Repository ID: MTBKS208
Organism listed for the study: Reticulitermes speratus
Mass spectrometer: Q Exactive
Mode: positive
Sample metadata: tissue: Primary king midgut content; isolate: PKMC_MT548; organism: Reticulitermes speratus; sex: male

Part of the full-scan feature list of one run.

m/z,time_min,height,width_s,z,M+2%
527.435,59.26,2.4e4,45,-,-
595.882,59.26,2.1e4,25,-,-
285.154,59.29,7.8e4,286,-,-
304.192,59.29,4.1e4,14,-,-
327.904,59.29,3.7e4,75,-,-
304.309,59.29,3.2e4,15,-,-
304.272,59.29,3.1e4,56,-,-
527.907,59.29,2.9e4,43,-,-
223.064,59.29,2.3e4,71,-,-
762.219,59.29,2.2e4,18,-,-
532.855,59.29,2.2e4,27,-,-
521.773,59.34,4.8e4,202,-,-
535.752,59.34,3.7e4,40,-,-
292.133,59.34,3.3e4,124,-,-
361.993,59.34,3.0e4,36,-,-
354.897,59.34,2.7e4,33,-,-
385.351,59.34,2.4e4,170,-,-
398.022,59.34,2.3e4,33,-,-
482.070,59.34,2.2e4,27,-,-
436.342,59.34,2.1e4,13,-,-
526.432,59.37,7.1e4,834,-,-
393.030,59.37,5.9e4,396,-,-
483.015,59.37,5.5e4,376,-,-
273.185,59.37,4.0e4,91,-,-
451.815,59.37,3.8e4,160,-,-
589.895,59.37,3.3e4,20,-,-
484.898,59.41,4.1e4,31,-,-
587.952,59.41,4.1e4,47,-,-
380.056,59.41,3.5e4,175,-,-
396.030,59.41,2.7e4,265,-,-
509.850,59.41,2.7e4,170,-,-
537.536,59.41,2.4e4,33,-,-
537.999,59.41,2.1e4,24,-,-
559.922,59.41,2.1e4,25,-,-
482.405,59.44,7.8e4,773,-,-
395.142,59.44,5.8e4,372,-,-
242.035,59.44,3.8e4,99,-,-
529.858,59.44,3.5e4,11,-,-
378.264,59.44,2.9e4,195,-,-
410.787,59.44,2.8e4,124,-,-
278.101,59.48,4.0e4,257,-,-
297.082,59.48,3.0e4,168,-,-
648.010,59.48,2.4e4,43,-,-
